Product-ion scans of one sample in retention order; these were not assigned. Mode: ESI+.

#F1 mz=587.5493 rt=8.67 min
158.9422	3
175.0107	4
176.0078	3
176.0438	8
184.9569	3
202.0345	3
209.0600	4
459.3148	3
585.4392	3
587.5467	100

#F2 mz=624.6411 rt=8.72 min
281.2803	20
282.2657	47
283.2671	9
299.2940	25
300.2974	7
537.5396	15
538.5337	7
540.0063	10
622.0299	100
623.0347	15

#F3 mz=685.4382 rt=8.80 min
133.9919	5
145.0514	6
162.0255	9
176.0437	8
184.8774	5
184.9564	5
281.2805	4
324.0294	5
683.4372	53
685.4357	100

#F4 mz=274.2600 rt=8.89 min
88.0433	6
105.0438	9
162.0263	6
179.0626	5
184.9592	9
191.0676	9
204.0419	6
204.0758	7
256.2434	11
274.2603	100

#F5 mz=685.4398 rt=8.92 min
133.9940	6
162.0271	10
176.0460	14
184.9605	7
282.2677	4
341.1925	5
346.9599	5
683.4390	34
683.6193	4
685.4385	100

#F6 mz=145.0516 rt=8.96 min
62.8968	8
64.8956	3
101.0103	7
105.0142	3
121.9392	13
128.0233	100
129.0226	14
130.0189	4
131.9375	5
145.0515	26

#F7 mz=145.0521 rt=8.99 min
62.8953	11
64.8955	5
77.0055	4
103.9269	4
121.9396	9
128.0238	100
129.0228	20
130.0150	6
131.9367	8
145.0510	27

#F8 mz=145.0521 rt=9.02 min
62.8958	12
64.8939	2
101.0112	5
103.9264	4
121.9392	10
128.0237	100
129.0229	18
130.0197	5
131.9338	4
145.0519	29

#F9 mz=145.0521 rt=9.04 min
62.8958	13
64.8935	3
77.0064	3
101.0093	9
121.9390	11
128.0237	100
129.0209	32
130.0206	4
131.9358	11
145.0514	26

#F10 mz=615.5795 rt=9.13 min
133.9939	2
162.0303	3
176.0435	6
184.9584	4
204.9910	2
216.9039	3
252.9505	2
324.0322	2
613.3389	4
615.5798	100

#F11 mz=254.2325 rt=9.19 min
83.0545	15
97.0730	5
109.0707	7
123.0935	6
128.1190	5
163.0896	5
210.2036	12
212.2182	100
213.2266	9

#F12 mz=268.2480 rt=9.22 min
97.0723	10
109.0720	8
142.1351	7
148.0592	7
186.1989	11
224.2202	7
226.1983	6
226.2351	100
227.2359	15
268.2513	12

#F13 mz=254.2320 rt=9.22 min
83.0552	8
97.0722	8
123.0908	7
126.1017	5
128.1182	5
167.9717	5
210.2017	6
212.2192	100
213.2190	14
254.2337	14

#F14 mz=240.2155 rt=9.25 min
83.0547	11
97.0719	9
100.0836	8
114.1010	8
132.0276	7
181.1372	6
198.0905	6
198.2010	100
199.2054	16
240.2168	14

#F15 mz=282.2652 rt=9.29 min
83.0530	12
85.0668	7
86.0664	7
109.0752	8
210.8640	8
221.2089	7
238.2341	7
240.2507	100
241.2569	18
282.2678	17

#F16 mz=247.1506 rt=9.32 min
83.0307	6
107.0321	10
119.0575	2
124.0607	100
125.0622	9
135.9466	5
148.0631	33
163.0733	3
165.0917	8
189.0940	3

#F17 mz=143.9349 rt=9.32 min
100.0837	20
101.0099	12
103.9276	11
116.9441	10
118.9380	6
126.9395	9
128.0238	100
129.0213	27

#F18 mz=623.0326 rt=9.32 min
351.9485	9
393.9621	11
415.9644	8
455.9829	19
475.9898	16
477.9842	27
540.0028	85
541.0053	10
558.0154	30
623.0322	100

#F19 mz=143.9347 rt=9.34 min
57.9014	5
62.8968	5
98.9331	5
100.0807	8
101.0091	10
116.9450	22
118.9410	12
126.9400	19
128.0240	100
129.0197	12

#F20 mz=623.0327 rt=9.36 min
351.9501	8
393.9637	14
413.9680	11
415.9654	13
455.9814	13
475.9885	13
477.9835	31
540.0038	78
558.0162	24
623.0312	100

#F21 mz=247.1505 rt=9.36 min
107.0324	13
117.9327	13
124.0598	100
125.0659	12
135.9460	21
137.9452	9
145.9411	9
146.9553	13
148.0633	39
165.0912	10

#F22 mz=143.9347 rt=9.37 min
62.8941	5
98.9339	5
101.0100	4
103.9258	5
116.9450	28
118.9434	8
121.9409	5
128.0236	100
128.9372	5
129.0230	14

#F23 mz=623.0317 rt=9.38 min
331.9410	11
393.9624	14
413.9689	11
415.9669	12
455.9821	16
475.9904	18
477.9836	33
540.0026	82
558.0146	26
623.0312	100

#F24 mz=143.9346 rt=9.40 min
62.8955	5
77.0068	9
84.9288	12
116.9437	18
118.9429	5
121.9403	5
126.9425	7
128.0238	100
129.0177	18
130.0143	6

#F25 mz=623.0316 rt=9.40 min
331.9422	10
393.9635	15
413.9738	8
455.9833	19
475.9882	18
477.9861	30
540.0030	84
541.0102	9
558.0157	23
623.0336	100

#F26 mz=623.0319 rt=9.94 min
393.9624	19
413.9702	9
415.9655	11
455.9819	15
475.9898	19
477.9837	36
540.0040	93
541.0083	10
558.0141	27
623.0307	100

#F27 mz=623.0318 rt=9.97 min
331.9434	11
393.9644	20
413.9693	12
415.9644	12
455.9815	17
475.9895	21
477.9845	36
540.0039	96
558.0143	26
623.0322	100

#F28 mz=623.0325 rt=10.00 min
331.9438	10
393.9621	22
413.9695	13
415.9670	13
455.9813	17
475.9882	22
477.9835	32
540.0034	91
558.0144	32
623.0312	100

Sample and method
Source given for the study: Several mushrooms species
Acquired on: impact HD
Sample: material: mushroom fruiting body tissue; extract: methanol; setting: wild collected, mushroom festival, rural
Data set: Mount Pisgah Mushrooms 2019 Samples
